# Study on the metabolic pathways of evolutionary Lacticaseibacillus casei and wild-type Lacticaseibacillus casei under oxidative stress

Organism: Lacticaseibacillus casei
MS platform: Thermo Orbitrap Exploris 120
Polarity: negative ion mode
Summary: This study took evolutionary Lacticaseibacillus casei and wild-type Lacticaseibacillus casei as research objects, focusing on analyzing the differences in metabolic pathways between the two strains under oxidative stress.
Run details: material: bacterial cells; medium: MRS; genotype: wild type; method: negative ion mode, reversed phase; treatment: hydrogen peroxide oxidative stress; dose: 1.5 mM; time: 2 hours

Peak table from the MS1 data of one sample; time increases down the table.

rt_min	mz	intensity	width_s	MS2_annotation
0.09	89.024	1.8e7	4
0.19	89.024	1.8e7	5
0.21	89.024	1.8e7	3
0.25	89.024	1.8e7	3
0.25	146.939	3.4e6	12
0.32	89.024	1.8e7	3
0.32	87.009	4.5e6	3	C3H3O3-
0.36	89.024	1.5e7	1
0.46	89.024	1.7e7	3	C3H5O3-
0.51	158.979	3.5e7	3
0.52	272.959	4.7e7	3
0.52	402.917	1.5e7	2
0.52	386.939	9.6e6	2
0.52	516.898	5.1e6	2
0.52	532.875	4.5e6	2
0.52	288.937	3.1e7	3
0.52	418.894	7.6e6	2
0.53	174.956	2.9e7	3
0.53	303.912	1.0e7	2
0.53	304.915	7.9e6	2
0.53	319.890	3.6e6	2
0.53	189.932	4.5e6	3
0.54	259.079	8.2e6	1
0.54	373.059	3.6e6	1
0.54	307.151	9.3e6	2	C12H23N2O7-
0.55	226.966	8.8e6	1
0.55	242.944	4.3e6	1
0.55	294.954	4.9e6	1
0.55	362.941	4.2e6	1
0.55	375.139	4.0e6	3
0.57	377.067	7.6e6	3
0.57	222.050	6.3e6	3
0.57	213.086	3.6e6	3
0.57	316.948	3.6e7	3
0.57	384.936	1.6e7	3
0.57	452.923	1.1e7	3
0.57	154.062	6.3e6	4
0.57	520.911	5.6e6	3
0.58	248.961	5.2e7	2
0.58	332.922	2.7e7	2
0.58	468.897	2.1e7	2
0.58	400.909	2.1e7	2
0.58	484.871	1.8e7	2
0.58	180.973	1.7e7	3
0.58	552.859	1.4e7	2
0.58	536.885	1.4e7	2
0.58	416.883	1.4e7	2
0.58	348.896	1.3e7	2
0.58	620.846	1.1e7	2
0.58	604.872	9.5e6	2
0.58	568.833	8.7e6	2
0.58	636.820	8.0e6	2
0.58	688.834	7.9e6	2
0.58	461.028	7.2e6	3
0.58	704.808	6.6e6	2
0.58	529.016	5.9e6	3
0.58	772.795	5.8e6	2
0.58	756.821	5.1e6	2
0.58	445.054	4.9e6	3
0.58	597.004	4.6e6	2
0.58	672.860	4.5e6	2
0.58	612.978	4.2e6	2
0.58	840.783	3.7e6	2
0.58	652.794	3.5e6	2
0.58	680.965	3.5e6	2
0.58	112.986	1.5e8	3
0.58	241.092	2.8e7	3
0.58	264.935	2.1e7	2
0.58	128.960	1.6e7	2
0.58	309.080	1.0e7	3
0.58	500.845	8.3e6	2
0.58	393.041	7.5e6	3
0.58	325.053	5.7e6	2
0.58	280.909	5.3e6	2
0.58	432.857	4.7e6	2
0.58	544.990	4.3e6	2
0.58	477.002	4.2e6	2
0.58	720.782	3.8e6	1
0.58	196.947	3.7e6	2
0.59	173.105	2.4e7	3	C6H14N4O2 [M-H]-
0.59	257.066	6.4e6	2
0.59	338.888	7.3e6	1
0.59	322.914	4.6e6	1
0.59	406.876	4.4e6	1
0.59	422.850	3.5e6	1
0.60	172.023	1.0e7	1
0.60	270.901	8.8e6	1
0.60	254.927	8.8e6	1
0.60	232.945	6.0e6	1
0.60	199.034	5.9e6	1
0.60	354.862	4.6e6	1
0.60	224.078	3.8e6	3
0.60	104.035	2.7e7	1
0.60	164.957	1.9e7	1
0.60	223.994	5.5e6	1
0.60	293.064	4.8e6	1
0.60	180.931	4.0e6	1
0.60	300.890	3.9e6	1
0.60	251.005	3.6e6	1
0.61	284.099	3.2e7	1
0.61	298.115	3.1e7	1
0.61	118.051	2.0e7	1
0.61	131.046	1.7e7	1
0.61	311.110	1.4e7	1
0.61	336.888	1.2e7	1
0.61	198.918	8.2e6	1
0.61	284.916	6.7e6	1
0.61	251.989	6.6e6	1
0.61	266.005	6.4e6	1
0.61	232.903	5.9e6	1
0.61	352.861	5.6e6	1
0.61	312.094	4.7e6	1
0.61	271.082	3.9e6	1
0.61	391.040	3.9e6	1
0.61	132.030	1.2e8	1	C4H7NO4 [M-H]-
0.61	78.959	4.1e7	1
0.61	314.906	3.6e7	2
0.61	216.929	2.7e7	2
0.61	396.992	1.6e7	1
0.61	330.880	8.2e6	1
0.61	434.865	7.9e6	1
0.61	214.049	7.8e6	2
0.61	326.110	7.8e6	2
0.61	532.842	6.7e6	1
0.61	189.052	5.8e6	1
0.61	467.036	5.7e6	1
0.61	334.055	5.3e6	1
0.61	302.101	5.0e6	1
0.61	548.816	4.8e6	1
0.61	412.966	4.7e6	1
0.61	450.839	4.5e6	1
0.61	266.088	4.2e6	1
0.61	88.040	3.9e6	1
0.61	219.062	3.6e6	1
0.61	630.818	3.4e6	1
0.62	146.046	1.3e8	2	C5H9NO4 [M-H]-
0.62	412.883	2.4e7	4
0.62	119.035	1.2e7	1
0.62	354.073	1.1e7	2
0.62	230.007	1.1e7	1
0.62	167.997	1.1e7	3
0.62	428.856	6.1e6	1
0.62	294.083	5.6e6	2
0.62	510.860	5.5e6	2
0.62	364.065	5.4e6	2
0.62	89.024	4.1e7	2
0.62	244.023	3.8e7	2	C5H11NO8P-
0.62	348.070	1.4e7	2	C9H19NO11P-
0.62	452.050	5.9e6	2
0.62	344.102	5.1e6	2
0.63	277.033	8.0e8	3	C6H14O10P-
0.63	78.959	4.8e7	3
0.63	438.102	2.9e7	2
0.63	763.192	1.1e7	3
0.63	259.023	9.6e6	3
0.63	275.018	7.4e6	4
0.63	143.035	6.7e6	5
0.63	375.010	6.5e6	3
0.63	457.096	5.1e6	2
0.63	550.027	4.8e6	2
0.63	262.016	4.1e6	2
0.63	280.104	3.4e6	3
0.63	215.033	4.2e8	3	C5H12O7P-
0.63	225.062	5.7e7	5
0.63	536.079	1.1e7	3
0.63	376.102	5.7e6	2
0.63	362.086	4.7e6	3
0.64	96.970	4.5e8	4
0.64	195.051	4.0e8	2
0.64	601.139	1.9e7	3
0.64	406.076	1.3e7	2
0.64	161.046	1.2e7	15
0.64	308.099	1.2e7	3
0.64	71.014	1.1e7	5
0.64	101.024	8.7e6	4
0.64	507.980	7.2e6	2
0.64	158.926	5.6e6	3
0.64	378.080	5.5e6	2
0.64	330.050	4.9e6	5
0.64	194.947	3.6e8	3
0.64	176.936	1.9e8	3
0.64	165.041	1.2e8	3	C5H9O6-
0.64	293.028	2.2e7	3
0.64	223.046	9.6e6	4
0.64	356.999	4.9e6	3
0.64	129.019	4.4e6	3
0.64	861.170	3.6e6	3
0.64	233.078	3.5e6	3
0.64	152.996	3.4e6	3
0.65	292.924	7.8e7	4
0.65	209.030	2.2e7	3	Mucic acid, C6H10O8 [M-H]-
0.65	399.095	1.7e7	2
0.65	263.018	1.5e7	3	C5H12O10P-
0.65	203.068	1.4e7	2
0.65	354.061	1.1e7	5
0.65	390.901	9.8e6	3
0.65	699.116	8.2e6	3
0.65	217.036	6.0e6	4
0.65	179.056	1.0e8	6
0.65	89.024	4.2e7	5
